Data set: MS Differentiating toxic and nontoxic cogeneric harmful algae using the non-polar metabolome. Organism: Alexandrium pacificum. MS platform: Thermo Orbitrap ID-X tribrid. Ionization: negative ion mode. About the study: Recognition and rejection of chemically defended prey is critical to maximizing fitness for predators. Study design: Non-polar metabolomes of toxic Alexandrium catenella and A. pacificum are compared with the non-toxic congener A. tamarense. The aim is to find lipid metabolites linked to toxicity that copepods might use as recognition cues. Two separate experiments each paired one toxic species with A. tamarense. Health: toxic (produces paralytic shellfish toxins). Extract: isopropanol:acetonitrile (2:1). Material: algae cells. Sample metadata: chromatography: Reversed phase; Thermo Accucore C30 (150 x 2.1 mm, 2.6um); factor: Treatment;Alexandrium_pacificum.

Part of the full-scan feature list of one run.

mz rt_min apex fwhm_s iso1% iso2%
1915.197 3.23 3.6e5 3 64 -
567.526 3.23 3.0e5 7 - -
772.558 3.23 2.6e5 3 - -
1788.192 3.24 7.1e5 3 88 63
837.516 3.24 3.4e5 4 - -
906.567 3.24 3.4e5 3 - -
503.352 3.24 2.6e5 8 - -
473.377 3.24 2.0e5 7 - -
828.548 3.25 4.8e5 4 55 -
731.558 3.25 4.2e5 4 47 -
931.564 3.25 4.2e5 3 54 -
984.583 3.25 4.1e5 4 79 -
739.479 3.26 4.2e5 4 54 -
840.502 3.26 3.3e5 4 - -
339.290 3.26 2.4e5 8 - -
791.487 3.27 7.6e5 5 48 -
691.455 3.27 6.5e5 4 51 -
753.472 3.27 4.9e5 7 43 -
1689.164 3.27 4.3e5 3 - -
487.393 3.27 2.1e5 4 - -
575.504 3.28 1.1e6 9 41 -
493.463 3.28 8.8e5 13 - -
743.511 3.28 8.3e5 5 42 -
1588.129 3.28 6.6e5 3 94 60
806.535 3.28 3.9e5 4 - -
847.569 3.28 2.8e5 3 - -
1640.096 3.29 2.2e5 2 - -
839.499 3.30 5.1e5 5 - -
650.500 3.30 2.2e5 3 - -
605.551 3.31 1.2e6 21 53 -
716.532 3.31 8.4e5 4 38 -
638.581 3.31 5.6e5 20 - -
718.511 3.31 5.3e5 4 - -
884.551 3.31 4.5e5 5 57 -
760.558 3.31 3.2e5 5 - -
723.542 3.31 2.7e5 7 - -
836.634 3.31 2.0e5 9 - -
605.515 3.32 8.6e5 28 - -
779.487 3.32 4.9e5 6 48 -
624.565 3.32 4.1e5 24 - -
778.629 3.32 4.1e5 14 - -
709.635 3.32 3.8e5 13 - -
919.725 3.32 3.2e5 8 75 -
424.388 3.32 2.8e5 6 - -
825.683 3.32 2.3e5 7 - -
594.482 3.32 2.3e5 14 - -
831.672 3.32 2.3e5 8 - -
733.563 3.32 2.1e5 10 - -
852.702 3.32 2.1e5 9 - -
639.557 3.33 1.4e6 12 40 -
663.557 3.33 1.3e6 15 - -
695.433 3.33 6.9e5 3 40 -
789.483 3.33 6.6e5 5 55 -
853.580 3.33 5.0e5 4 - -
738.634 3.33 4.3e5 13 - -
664.596 3.33 4.3e5 11 - -
621.582 3.33 4.0e5 7 - -
619.567 3.33 3.7e5 13 - -
715.479 3.33 3.7e5 10 - -
779.677 3.33 3.7e5 8 - -
933.741 3.33 3.2e5 3 - -
495.434 3.33 2.6e5 3 - -
963.751 3.33 2.4e5 17 - -
425.364 3.33 2.1e5 9 - -
768.644 3.33 2.1e5 9 - -
779.567 3.33 2.1e5 9 - -
830.555 3.33 1.9e5 4 - -
653.572 3.34 1.6e6 9 45 -
638.544 3.34 1.1e6 10 - -
689.463 3.34 5.3e5 9 - -
714.472 3.34 3.4e5 3 - -
864.666 3.34 3.3e5 10 - -
494.467 3.34 3.0e5 15 - -
696.623 3.34 2.9e5 20 - -
822.691 3.34 2.9e5 17 - -
834.655 3.34 2.6e5 9 - -
933.704 3.34 2.3e5 7 - -
554.450 3.34 2.2e5 14 - -
947.756 3.34 2.2e5 6 - -
977.730 3.34 2.2e5 4 - -
762.597 3.34 2.0e5 6 - -
635.489 3.34 2.0e5 5 - -
564.471 3.34 1.9e5 6 - -
862.686 3.34 1.9e5 6 - -
789.495 3.35 1.3e6 7 67 22
821.554 3.35 1.0e6 5 58 -
646.490 3.35 9.4e5 4 38 -
767.495 3.35 7.7e5 4 47 -
847.667 3.35 4.3e5 13 - -
815.499 3.35 4.3e5 3 - -
629.491 3.35 2.9e5 10 - -
895.688 3.35 2.7e5 13 - -
727.528 3.35 2.1e5 4 - -
843.527 3.36 1.4e6 4 61 -
955.564 3.36 2.7e5 3 - -
637.577 3.37 1.2e6 19 - -
937.735 3.37 2.3e5 12 - -
793.656 3.37 7.5e5 12 - -
651.484 3.37 4.3e5 6 - -
299.099 3.37 1.9e5 3 - -
874.605 3.38 7.6e5 10 - -
984.839 3.38 6.3e5 3 73 -
693.495 3.38 5.4e5 6 41 -
173.435 3.38 3.7e5 7 - -
880.697 3.38 2.9e5 11 80 -
935.720 3.38 2.5e5 11 - -
935.756 3.38 2.3e5 7 - -
597.473 3.38 2.2e5 13 - -
525.481 3.38 2.0e5 12 - -
691.479 3.39 9.0e5 10 45 -
589.520 3.39 7.7e5 7 45 -
918.611 3.39 6.7e5 3 48 -
821.688 3.39 4.6e5 11 - -
369.337 3.39 4.3e5 7 - -
877.714 3.39 3.8e5 14 - -
652.480 3.39 3.1e5 5 - -
774.503 3.39 2.9e5 6 - -
819.539 3.39 2.8e5 6 79 -
850.650 3.39 2.6e5 8 - -
495.479 3.39 2.6e5 17 - -
879.730 3.39 2.2e5 5 - -
766.665 3.39 2.2e5 8 - -
838.686 3.39 1.9e5 9 - -
753.661 3.39 1.9e5 8 - -
619.530 3.40 1.5e6 7 39 -
834.595 3.40 1.5e6 4 49 -
431.378 3.40 1.2e6 3 24 32
555.383 3.40 6.9e5 4 34 -
664.560 3.40 6.8e5 14 - -
721.635 3.40 6.4e5 13 - -
567.535 3.40 5.9e5 13 - -
651.593 3.40 5.3e5 13 45 -
833.808 3.40 4.7e5 4 50 -
827.785 3.40 4.6e5 2 - -
863.564 3.40 4.6e5 6 - -
863.819 3.40 3.3e5 3 - -
791.543 3.40 3.0e5 3 - -
905.746 3.40 2.7e5 12 - -
633.510 3.40 2.5e5 3 - -
819.709 3.40 2.4e5 4 - -
848.670 3.40 2.4e5 3 - -
762.634 3.40 2.2e5 12 - -
535.438 3.40 2.2e5 3 - -
817.657 3.40 2.2e5 7 - -
505.464 3.41 6.5e5 5 51 -
849.803 3.41 3.5e5 4 - -
961.929 3.41 3.2e5 2 - -
683.419 3.41 2.7e5 3 - -
695.610 3.41 2.0e5 10 - -
159.975 3.41 1.9e5 4 - -
773.500 3.42 4.5e5 7 - -
878.600 3.42 3.5e5 3 - -
842.579 3.42 2.2e5 5 - -
509.495 3.43 1.4e6 10 29 -
437.400 3.43 1.4e6 7 25 -
525.454 3.43 1.3e6 7 33 -
744.482 3.43 1.1e6 4 42 -
647.562 3.43 5.9e5 14 - -
1010.855 3.43 5.4e5 3 74 -
903.886 3.43 4.9e5 3 62 -
1283.701 3.43 4.7e5 4 - -
850.722 3.43 2.3e5 3 - -
543.456 3.43 2.2e5 6 - -
540.436 3.43 2.2e5 10 - -
866.681 3.43 2.1e5 2 - -
633.582 3.43 2.0e5 4 - -
602.446 3.44 8.0e5 4 39 -
231.932 3.44 2.8e5 13 - -
664.516 3.44 2.6e5 2 - -
744.491 3.45 2.3e5 4 - -
893.542 3.46 1.5e6 4 69 28
851.564 3.46 6.5e5 4 51 -
813.516 3.46 3.6e5 5 - -
195.811 3.46 2.8e5 3 - -
610.549 3.47 1.5e6 6 - -
628.461 3.47 5.4e5 8 - -
1632.006 3.47 3.9e5 2 80 -
656.511 3.47 3.3e5 6 - -
933.740 3.47 2.1e5 9 - -
283.192 3.47 2.0e5 11 - -
889.616 3.48 3.9e5 3 75 -
869.558 3.48 3.8e5 18 - -
1602.059 3.48 3.1e5 4 81 -
769.484 3.49 6.8e5 4 - -
711.578 3.49 2.3e5 12 - -
1553.958 3.49 2.0e5 3 - -
833.471 3.49 7.2e5 6 61 -
655.507 3.49 4.7e5 8 - -
383.353 3.49 2.7e5 9 - -
682.529 3.49 2.3e5 7 - -
549.454 3.49 2.0e5 6 - -
640.461 3.50 4.6e5 6 - -
730.475 3.50 4.2e5 4 - -
831.709 3.50 2.2e5 5 - -
339.290 3.50 2.1e5 13 - -
721.449 3.50 2.0e5 3 - -
1438.984 3.50 1.9e5 3 - -
820.639 3.50 1.9e5 7 - -
696.550 3.50 1.9e5 6 - -
671.502 3.51 8.1e5 8 42 34
